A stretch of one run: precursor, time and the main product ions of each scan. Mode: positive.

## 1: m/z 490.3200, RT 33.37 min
377.233 (3), 378.253 (8), 433.318 (18), 434.328 (100), 473.387 (15)

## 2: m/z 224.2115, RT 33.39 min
113.140 (7), 124.100 (100), 127.136 (6), 136.037 (2), 138.161 (75), 141.124 (10), 152.120 (97), 153.129 (13), 164.151 (13), 165.213 (5), 166.190 (6), 167.171 (33), 181.236 (9), 182.207 (12), 206.174 (16), 208.071 (2)

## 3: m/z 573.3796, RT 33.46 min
197.093 (6), 245.166 (6), 309.326 (7), 311.305 (7), 357.264 (10), 368.261 (8), 377.426 (7), 383.334 (6), 387.287 (10), 409.360 (9), 421.465 (7), 431.238 (6), 441.516 (6), 457.360 (14), 469.851 (8), 475.350 (16), 488.269 (30), 499.342 (11), 510.584 (15), 512.555 (26), 513.338 (24), 514.719 (12), 515.499 (26), 516.420 (10), 517.474 (7), 525.533 (7), 528.276 (9), 529.436 (12), 531.417 (14), 537.102 (10), 537.747 (11), 541.374 (7), 546.744 (7), 554.736 (27), 555.445 (100), 556.464 (41)

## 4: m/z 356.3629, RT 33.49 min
90.042 (16), 105.137 (2), 149.099 (3), 152.179 (3), 169.108 (3), 175.098 (3), 176.207 (4), 177.183 (3), 199.239 (3), 226.920 (3), 242.165 (3), 244.231 (3), 256.189 (2), 268.251 (4), 269.249 (2), 271.129 (4), 272.046 (2), 273.170 (2), 282.320 (4), 296.210 (11), 297.095 (7), 298.073 (5), 299.191 (3), 300.305 (5), 301.244 (6), 311.355 (4), 312.069 (4), 313.027 (3), 320.274 (7), 321.270 (4), 324.185 (4), 326.678 (5), 328.356 (8), 338.302 (100), 339.216 (31), 339.938 (3)

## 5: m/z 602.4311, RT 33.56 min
318.024 (5), 371.222 (2), 411.234 (2), 417.489 (2), 446.685 (6), 459.325 (3), 477.507 (2), 484.452 (2), 494.231 (3), 501.276 (3), 504.866 (2), 506.368 (2), 515.345 (100), 517.191 (16), 518.010 (3), 521.356 (2), 529.465 (2), 540.544 (2), 542.227 (6), 544.448 (9), 545.471 (4), 557.991 (5), 559.491 (9), 566.648 (5), 567.466 (6), 583.886 (3), 584.656 (24), 585.583 (38), 593.758 (11)

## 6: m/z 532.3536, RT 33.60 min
160.948 (4), 184.906 (4), 196.152 (5), 267.121 (4), 274.263 (6), 280.160 (5), 294.181 (5), 326.350 (6), 355.368 (5), 357.338 (4), 359.284 (5), 371.331 (9), 387.262 (4), 389.333 (4), 402.314 (5), 408.108 (5), 416.440 (4), 420.370 (8), 445.429 (5), 447.193 (28), 448.278 (12), 469.373 (10), 472.396 (43), 473.231 (9), 474.419 (19), 475.413 (12), 476.376 (70), 489.232 (11), 490.287 (11), 496.363 (14), 497.318 (33), 500.360 (5), 504.707 (5), 514.338 (80), 515.319 (100), 523.969 (9)

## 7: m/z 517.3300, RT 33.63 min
347.139 (3), 348.143 (12), 349.145 (13), 403.202 (10), 404.206 (59), 405.208 (100), 460.268 (15), 461.271 (59), 517.334 (10)

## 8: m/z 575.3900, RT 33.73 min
336.708 (5), 357.269 (4), 362.339 (5), 381.360 (6), 383.374 (5), 387.289 (6), 422.228 (8), 431.311 (5), 441.121 (21), 444.523 (6), 455.509 (9), 459.353 (8), 460.147 (5), 477.577 (4), 486.287 (5), 487.461 (18), 490.457 (22), 491.222 (13), 493.353 (8), 499.384 (5), 501.607 (11), 512.513 (6), 513.387 (8), 515.313 (32), 516.486 (57), 517.519 (38), 529.654 (15), 530.480 (35), 531.359 (5), 532.425 (6), 537.050 (5), 539.500 (16), 556.680 (21), 557.577 (100), 558.493 (18), 566.948 (8)

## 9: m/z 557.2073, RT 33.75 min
183.140 (12), 340.098 (13), 357.075 (2), 371.287 (7), 437.310 (3), 471.923 (7), 497.308 (10), 498.333 (4), 499.485 (5), 500.504 (2), 510.764 (2), 511.517 (2), 513.131 (3), 522.401 (3), 538.608 (10), 539.476 (40), 540.239 (100), 548.924 (4)

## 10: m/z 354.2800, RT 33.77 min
103.064 (100), 175.133 (65), 318.342 (3), 336.313 (21), 337.306 (42)

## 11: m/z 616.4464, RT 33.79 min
223.193 (6), 236.183 (7), 343.208 (8), 359.168 (17), 373.121 (8), 417.434 (6), 425.428 (8), 444.347 (6), 447.492 (7), 471.803 (6), 484.506 (7), 496.531 (8), 503.771 (12), 509.280 (8), 510.953 (9), 515.379 (28), 516.698 (22), 517.542 (23), 527.304 (9), 530.723 (11), 531.411 (20), 532.223 (19), 533.709 (6), 540.370 (8), 556.327 (25), 558.432 (9), 559.310 (6), 574.606 (9), 581.438 (17), 583.119 (6), 587.550 (7), 590.838 (10), 597.620 (8), 598.457 (83), 599.479 (100), 607.670 (18)

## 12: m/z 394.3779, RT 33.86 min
149.019 (3), 150.029 (5), 151.117 (4), 179.114 (9), 180.133 (4), 209.191 (4), 233.274 (3), 246.248 (4), 250.275 (3), 275.091 (4), 280.083 (3), 281.193 (4), 282.298 (8), 285.356 (3), 293.238 (9), 294.181 (6), 296.168 (3), 306.273 (5), 309.051 (5), 317.365 (4), 331.286 (3), 334.223 (22), 335.159 (17), 337.242 (5), 339.286 (3), 341.352 (3), 348.404 (4), 349.804 (11), 351.122 (7), 351.974 (6), 359.388 (14), 360.442 (6), 361.260 (3), 376.381 (100), 377.284 (57), 378.079 (7)

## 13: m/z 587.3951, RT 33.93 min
181.166 (8), 185.138 (9), 189.142 (8), 221.081 (10), 222.195 (13), 307.161 (9), 325.283 (11), 345.261 (8), 348.093 (10), 349.012 (9), 371.198 (13), 381.265 (9), 397.436 (11), 430.274 (32), 448.321 (10), 458.405 (11), 471.322 (15), 487.119 (12), 499.525 (8), 502.310 (30), 503.206 (23), 505.481 (15), 506.253 (10), 511.746 (23), 512.503 (9), 527.025 (57), 528.052 (32), 529.404 (51), 530.156 (19), 531.415 (8), 540.203 (8), 544.067 (29), 551.439 (19), 552.522 (31), 569.629 (100), 570.506 (44)

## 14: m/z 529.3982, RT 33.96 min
164.920 (2), 211.051 (9), 262.916 (4), 267.114 (19), 276.909 (2), 300.909 (17), 313.919 (2), 318.917 (6), 331.926 (3), 343.928 (4), 355.928 (11), 361.156 (9), 361.938 (2), 417.217 (100), 463.878 (3), 473.280 (100), 488.889 (5)

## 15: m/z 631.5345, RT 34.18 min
364.427 (4), 476.458 (15), 515.120 (3), 518.633 (9), 519.473 (100), 520.539 (4), 546.652 (3), 571.526 (3), 572.483 (2), 573.523 (3), 587.400 (2), 595.366 (2), 613.429 (10)

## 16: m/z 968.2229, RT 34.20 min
227.215 (3), 340.103 (6), 593.646 (5), 594.260 (100), 611.464 (5), 612.324 (11), 639.206 (5), 806.789 (3), 882.519 (5), 883.576 (2), 908.361 (2), 934.085 (2), 951.034 (14)

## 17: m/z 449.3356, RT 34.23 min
119.097 (3), 177.167 (4), 221.121 (3), 233.286 (4), 236.271 (2), 255.211 (5), 277.259 (3), 305.262 (2), 311.283 (4), 315.089 (4), 326.229 (5), 332.074 (2), 347.285 (7), 351.798 (5), 361.328 (8), 369.449 (5), 371.407 (7), 378.752 (3), 381.416 (5), 386.065 (3), 387.224 (4), 389.313 (17), 390.948 (9), 401.262 (3), 402.210 (2), 403.675 (3), 405.372 (6), 408.346 (6), 413.359 (7), 414.433 (3), 419.459 (10), 420.399 (4), 421.414 (3), 430.439 (7), 431.474 (100), 433.345 (6)

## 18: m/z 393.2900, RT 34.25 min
109.054 (5), 113.094 (35), 114.103 (25), 137.176 (2), 148.980 (68), 149.975 (71), 151.027 (48), 155.069 (4), 163.094 (2), 165.146 (3), 167.018 (13), 168.004 (12), 168.989 (18), 261.095 (9), 262.168 (22), 263.144 (21), 265.319 (3), 279.142 (17), 280.163 (73), 281.166 (100), 291.187 (3), 295.318 (2), 317.320 (3), 319.346 (2), 333.211 (5), 335.399 (28), 337.308 (2), 349.392 (2), 351.376 (5), 361.442 (2), 375.327 (59), 376.259 (14)

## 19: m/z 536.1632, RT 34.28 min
149.045 (47), 167.055 (19), 221.084 (10), 223.063 (9), 225.042 (3), 239.094 (7), 281.051 (54), 299.061 (100), 326.964 (2), 341.016 (7), 344.976 (22), 355.069 (2), 359.028 (15), 415.036 (39), 503.106 (3)

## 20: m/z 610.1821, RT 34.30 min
149.044 (51), 167.055 (16), 221.084 (54), 225.043 (7), 239.094 (31), 266.999 (4), 268.978 (4), 281.050 (29), 285.009 (97), 299.061 (50), 339.038 (2), 344.976 (18), 355.069 (100), 359.028 (2), 400.983 (26), 415.035 (9), 418.994 (19)

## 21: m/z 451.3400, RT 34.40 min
111.134 (2), 123.146 (4), 139.104 (3), 140.141 (3), 169.134 (2), 177.196 (2), 179.132 (2), 207.156 (3), 222.012 (2), 223.210 (2), 251.179 (3), 283.287 (4), 285.214 (3), 311.224 (4), 315.184 (2), 319.374 (2), 327.041 (2), 329.318 (5), 335.378 (5), 353.203 (4), 366.141 (2), 367.250 (5), 369.407 (2), 377.670 (4), 391.223 (15), 392.387 (10), 393.281 (8), 394.758 (3), 395.459 (4), 405.453 (6), 407.257 (8), 410.361 (2), 415.424 (14), 423.438 (2), 433.348 (100), 434.433 (19)

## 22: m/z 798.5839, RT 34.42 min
358.179 (10), 363.365 (23), 382.201 (11), 390.382 (13), 430.269 (14), 472.380 (14), 507.439 (12), 514.338 (22), 516.179 (10), 530.271 (13), 553.656 (12), 591.710 (18), 597.372 (11), 604.431 (18), 657.734 (54), 667.427 (11), 674.712 (19), 684.562 (16), 687.806 (12), 696.641 (11), 708.048 (10), 711.591 (26), 713.406 (51), 714.333 (48), 719.784 (10), 739.698 (100), 740.763 (36), 741.520 (11), 754.586 (27), 755.505 (12), 763.559 (17), 766.718 (14), 768.544 (15), 780.003 (47), 780.777 (91), 781.614 (39)

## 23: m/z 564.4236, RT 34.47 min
174.182 (4), 255.252 (4), 291.285 (2), 355.662 (3), 364.107 (13), 369.205 (5), 396.252 (6), 405.207 (3), 425.322 (4), 434.232 (4), 463.217 (4), 465.898 (4), 477.455 (6), 479.112 (18), 480.235 (6), 482.325 (3), 490.547 (7), 501.817 (8), 502.882 (8), 504.238 (28), 505.139 (4), 506.159 (12), 507.215 (6), 508.384 (4), 518.533 (4), 520.303 (4), 521.133 (4), 522.384 (4), 523.582 (5), 528.622 (6), 529.530 (8), 530.471 (3), 531.591 (2), 546.515 (49), 547.489 (100), 555.601 (7)

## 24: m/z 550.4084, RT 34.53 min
128.953 (18), 133.086 (13), 136.061 (100), 188.931 (10), 221.086 (11), 226.980 (9), 268.103 (72), 284.900 (16), 296.136 (11), 335.739 (10), 419.972 (10), 471.252 (9)

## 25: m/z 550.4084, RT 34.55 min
221.109 (14), 268.175 (44), 297.141 (9), 309.158 (8), 310.320 (9), 313.371 (10), 328.374 (11), 360.333 (7), 361.376 (9), 368.804 (7), 397.345 (7), 418.452 (14), 419.495 (9), 420.392 (8), 424.419 (7), 443.328 (15), 446.468 (12), 462.260 (13), 464.249 (7), 465.187 (20), 466.154 (12), 487.226 (11), 489.966 (18), 491.036 (27), 492.367 (21), 493.141 (8), 506.280 (10), 514.528 (16), 515.318 (47), 531.943 (34), 532.602 (100), 533.429 (47), 534.361 (8), 541.413 (18), 542.052 (25), 542.725 (13)

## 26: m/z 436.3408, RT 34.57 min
322.954 (3), 378.339 (3), 390.302 (4), 391.281 (100), 392.106 (5), 406.431 (2), 418.325 (22), 419.342 (10)

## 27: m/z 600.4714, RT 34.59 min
283.248 (5), 309.340 (3), 344.263 (3), 363.193 (3), 371.347 (3), 405.457 (4), 413.324 (9), 415.338 (42), 433.397 (4), 455.552 (4), 461.514 (3), 468.245 (4), 481.463 (4), 507.027 (3), 515.082 (14), 516.254 (14), 519.159 (5), 527.424 (6), 529.502 (4), 539.831 (8), 540.517 (5), 541.220 (6), 542.314 (12), 543.327 (5), 547.456 (4), 555.252 (5), 558.301 (4), 565.354 (11), 568.753 (6), 578.005 (3), 581.789 (4), 582.446 (22), 583.543 (100), 584.384 (6), 585.418 (3), 591.770 (11)

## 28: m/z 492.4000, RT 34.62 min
123.070 (8), 212.180 (7), 226.221 (6), 273.208 (6), 277.097 (7), 284.249 (7), 307.170 (6), 324.200 (9), 325.271 (6), 342.956 (14), 362.161 (8), 373.426 (11), 393.117 (7), 403.022 (12), 407.150 (37), 408.079 (17), 412.336 (6), 420.331 (7), 429.171 (6), 432.213 (31), 433.039 (18), 434.219 (24), 435.319 (25), 436.272 (10), 445.664 (13), 446.748 (10), 447.502 (12), 451.392 (13), 454.511 (7), 456.650 (31), 457.473 (27), 460.322 (10), 474.383 (100), 475.329 (82), 476.251 (9), 483.914 (20)

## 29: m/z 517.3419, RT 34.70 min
387.281 (3), 405.260 (5), 443.340 (14), 461.306 (100), 462.038 (5), 499.388 (12)

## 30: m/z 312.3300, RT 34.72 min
69.017 (1), 111.038 (1), 118.134 (5), 126.048 (2), 128.925 (2), 134.884 (2), 137.114 (1), 139.182 (1), 143.104 (1), 164.183 (1), 165.044 (1), 171.174 (1), 172.134 (2), 186.228 (1), 199.245 (2), 207.199 (1), 213.220 (2), 227.117 (9), 228.285 (2), 240.183 (1), 242.245 (2), 243.856 (1), 245.010 (1), 248.262 (1), 252.211 (6), 253.176 (4), 254.240 (6), 256.255 (9), 268.945 (1), 276.297 (3), 277.043 (1), 284.330 (2), 294.277 (14), 295.297 (9), 303.818 (2), 312.331 (100)

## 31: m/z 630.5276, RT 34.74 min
363.370 (2), 475.456 (8), 476.542 (11), 518.467 (100), 519.439 (3), 531.514 (5), 544.689 (3), 558.593 (3), 612.475 (3), 613.545 (2)

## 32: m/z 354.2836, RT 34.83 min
103.033 (100), 175.052 (67), 192.170 (3), 270.220 (3), 296.321 (4), 318.299 (6), 336.356 (22), 337.239 (36)

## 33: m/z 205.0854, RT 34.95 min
58.009 (6), 104.115 (30), 105.094 (11), 109.094 (19), 121.125 (14), 130.108 (4), 135.129 (21), 146.918 (20), 149.036 (100), 149.992 (6), 159.167 (9), 161.167 (11), 163.039 (61), 164.021 (43), 177.034 (4), 185.038 (7), 187.140 (28), 188.117 (67)

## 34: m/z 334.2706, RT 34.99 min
98.978 (16), 112.978 (22), 118.953 (7), 131.145 (12), 141.104 (8), 155.186 (12), 169.085 (7), 171.143 (11), 173.119 (19), 176.201 (10), 180.134 (8), 187.003 (14), 189.139 (8), 191.078 (8), 193.238 (8), 223.258 (15), 238.254 (16), 241.137 (10), 249.115 (30), 250.145 (20), 253.303 (7), 263.154 (7), 271.166 (15), 274.253 (38), 275.214 (27), 276.121 (25), 277.085 (25), 278.317 (11), 290.340 (8), 292.174 (12), 292.897 (19), 299.295 (16), 304.152 (12), 316.315 (100), 317.259 (96), 325.823 (10)

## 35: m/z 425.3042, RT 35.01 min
151.121 (2), 219.251 (8), 233.206 (6), 245.166 (4), 285.108 (2), 295.221 (2), 309.248 (4), 313.269 (11), 323.321 (8), 325.240 (3), 341.296 (24), 347.366 (3), 351.216 (3), 365.215 (6), 367.358 (3), 368.257 (5), 369.300 (100), 370.144 (3), 379.265 (3), 383.328 (3), 389.419 (3), 397.326 (5), 407.391 (33), 408.386 (6)

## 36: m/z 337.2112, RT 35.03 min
109.109 (9), 123.104 (6), 137.169 (4), 149.149 (3), 151.182 (7), 165.179 (6), 169.163 (2), 179.154 (8), 192.096 (3), 193.201 (4), 195.142 (2), 197.174 (7), 208.217 (3), 225.255 (4), 237.249 (2), 238.212 (2), 252.105 (3), 253.212 (8), 254.218 (3), 259.287 (3), 266.277 (2), 276.307 (3), 277.225 (11), 279.143 (10), 280.240 (8), 281.268 (5), 295.305 (8), 301.343 (15), 302.336 (29), 318.073 (3), 319.295 (100), 320.317 (91), 321.055 (5)

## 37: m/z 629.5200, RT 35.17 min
123.116 (1), 431.336 (10), 461.331 (2), 474.390 (1), 475.397 (3), 487.397 (2), 500.406 (6), 502.421 (2), 517.395 (24), 528.438 (1), 543.460 (47), 556.471 (1), 599.523 (3), 611.510 (5), 629.513 (100)

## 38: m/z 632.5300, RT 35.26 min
364.398 (3), 476.454 (7), 477.501 (12), 478.565 (7), 496.488 (3), 518.495 (8), 519.510 (45), 520.466 (100), 521.292 (3), 614.554 (4), 617.609 (4)

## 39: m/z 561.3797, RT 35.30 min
254.986 (9), 283.294 (8), 361.305 (7), 388.362 (7), 420.820 (7), 429.528 (11), 441.341 (7), 444.444 (17), 459.400 (6), 462.516 (22), 463.298 (6), 465.317 (6), 473.747 (8), 475.993 (34), 477.158 (18), 481.558 (8), 484.477 (6), 485.530 (8), 487.387 (22), 501.410 (52), 502.252 (13), 503.454 (28), 504.346 (10), 505.337 (10), 508.817 (6), 515.385 (6), 517.254 (15), 518.861 (6), 525.540 (29), 526.469 (10), 529.633 (6), 533.708 (9), 537.379 (7), 542.976 (30), 543.625 (100), 544.523 (42)

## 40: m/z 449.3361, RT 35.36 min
109.133 (4), 149.188 (3), 151.144 (8), 183.173 (2), 207.227 (3), 211.247 (3), 267.292 (3), 279.330 (4), 307.364 (4), 310.287 (3), 327.333 (3), 331.351 (3), 333.275 (4), 337.401 (3), 347.208 (5), 349.841 (3), 361.283 (6), 364.448 (3), 375.394 (6), 386.345 (4), 387.217 (4), 389.465 (21), 391.376 (15), 393.347 (4), 395.170 (3), 405.315 (3), 405.998 (3), 408.241 (4), 413.311 (9), 415.326 (2), 417.810 (3), 430.383 (2), 431.391 (100), 432.392 (19), 433.270 (7), 440.703 (4)

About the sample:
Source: Homo sapiens
Acquired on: LTQ Orbitrap Velos
Run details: extract: MPLEx chloroform/methanol, organic phase; material: primary human airway epithelial cells; method: lipidomics, positive mode, LTQ Orbitrap Velos, HSS T3 column; treatment: mock infection; time: 48 h
Dataset: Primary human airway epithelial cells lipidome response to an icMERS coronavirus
